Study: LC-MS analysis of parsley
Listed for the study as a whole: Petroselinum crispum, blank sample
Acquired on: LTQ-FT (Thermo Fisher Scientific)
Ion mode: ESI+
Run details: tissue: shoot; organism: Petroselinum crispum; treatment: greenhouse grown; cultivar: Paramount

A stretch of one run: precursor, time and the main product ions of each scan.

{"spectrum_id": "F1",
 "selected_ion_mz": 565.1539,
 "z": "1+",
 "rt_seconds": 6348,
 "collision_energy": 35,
 "peakList": {"183.822": 22, "271.077": 384, "272.086": 1000, "313.904": 29, "394.158": 36, "403.824": 52, "433.173": 191, "434.149": 483, "436.949": 32, "459.254": 74, "477.716": 45, "490.055": 42, "494.439": 33, "504.155": 60, "506.505": 30, "521.828": 52, "524.974": 21, "533.586": 52, "535.026": 113, "540.970": 35, "543.980": 35, "547.613": 36, "550.818": 65, "557.545": 79}}

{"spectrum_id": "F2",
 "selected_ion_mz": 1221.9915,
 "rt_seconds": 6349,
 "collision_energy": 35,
 "peakList": {"420.024": 100, "435.191": 35, "666.795": 34, "753.793": 47, "755.144": 23, "756.182": 62, "766.083": 142, "778.067": 249, "786.939": 55, "857.620": 93, "859.072": 70, "871.381": 23, "877.963": 207, "879.156": 106, "880.170": 42, "890.138": 143, "890.883": 38, "958.062": 49, "978.099": 89, "979.229": 46, "989.982": 256, "991.108": 159, "1069.434": 36, "1070.337": 48, "1089.950": 1000, "1090.801": 181, "1107.913": 104}}

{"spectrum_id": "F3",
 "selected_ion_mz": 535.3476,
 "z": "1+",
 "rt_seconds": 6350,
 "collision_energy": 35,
 "peakList": {"279.278": 39, "281.152": 365, "282.060": 298, "333.752": 74, "361.985": 47, "375.349": 44, "402.841": 79, "424.010": 165, "436.149": 31, "474.265": 138, "491.765": 72, "505.948": 78, "507.349": 123, "509.308": 60, "518.726": 53, "519.784": 194, "520.402": 1000, "521.878": 114, "527.583": 274}}

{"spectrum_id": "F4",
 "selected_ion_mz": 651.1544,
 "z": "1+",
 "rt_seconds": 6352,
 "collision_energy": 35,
 "peakList": {"251.969": 49, "271.208": 1000, "327.211": 55, "402.909": 27, "433.087": 96, "480.433": 33, "503.788": 36, "519.240": 628, "521.149": 68, "545.572": 40, "580.460": 69, "587.996": 172, "592.560": 30, "606.283": 98, "610.308": 57, "614.088": 99, "615.294": 36, "620.629": 40, "632.803": 67, "636.462": 36}}

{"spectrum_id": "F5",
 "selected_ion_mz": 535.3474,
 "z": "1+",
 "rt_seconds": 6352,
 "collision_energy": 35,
 "peakList": {"221.869": 150, "267.066": 267, "268.094": 195, "280.795": 85, "282.024": 746, "287.991": 221, "321.833": 82, "378.005": 82, "406.817": 69, "423.958": 1000, "450.924": 105, "461.774": 125, "463.120": 62, "479.169": 56, "491.916": 330, "508.413": 69, "520.286": 960}}

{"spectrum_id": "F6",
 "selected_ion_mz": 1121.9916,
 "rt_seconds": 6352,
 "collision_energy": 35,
 "peakList": {"633.946": 30, "738.653": 41, "757.799": 27, "766.910": 50, "778.041": 104, "779.092": 64, "790.140": 43, "858.215": 31, "870.462": 41, "878.028": 28, "890.238": 49, "898.111": 42, "990.025": 1000, "990.906": 28, "1059.613": 51, "1106.937": 49}}

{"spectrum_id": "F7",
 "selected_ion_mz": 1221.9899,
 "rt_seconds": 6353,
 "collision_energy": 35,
 "peakList": {"746.056": 73, "765.968": 90, "847.145": 30, "866.863": 121, "877.924": 299, "879.200": 32, "890.067": 214, "890.960": 115, "977.913": 241, "990.108": 366, "1017.340": 20, "1090.108": 1000, "1091.258": 20}}

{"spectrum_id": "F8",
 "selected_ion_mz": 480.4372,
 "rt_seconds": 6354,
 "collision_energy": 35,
 "peakList": {"351.719": 154, "375.929": 231, "389.712": 953, "390.694": 1000, "409.198": 490, "414.119": 283, "420.795": 304, "435.116": 145, "435.903": 407, "438.949": 145, "450.454": 397, "457.678": 116, "464.885": 459, "465.771": 384, "469.433": 297, "471.816": 193}}

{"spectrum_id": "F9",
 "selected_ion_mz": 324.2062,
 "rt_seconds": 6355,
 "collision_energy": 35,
 "peakList": {"212.106": 25, "268.205": 1000}}

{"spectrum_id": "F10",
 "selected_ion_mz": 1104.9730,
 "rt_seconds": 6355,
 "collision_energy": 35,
 "peakList": {"396.221": 314, "1066.743": 1000, "1089.503": 139}}

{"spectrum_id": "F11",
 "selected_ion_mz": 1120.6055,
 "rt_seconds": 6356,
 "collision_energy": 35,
 "peakList": {"778.037": 1000, "990.099": 945, "1102.705": 386}}

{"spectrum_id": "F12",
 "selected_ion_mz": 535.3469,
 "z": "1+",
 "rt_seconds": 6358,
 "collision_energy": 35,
 "peakList": {"265.146": 50, "267.098": 257, "281.119": 519, "476.713": 39, "490.829": 25, "491.672": 27, "492.789": 42, "496.718": 38, "506.531": 37, "518.788": 71, "519.409": 1000, "520.583": 24, "523.127": 40}}
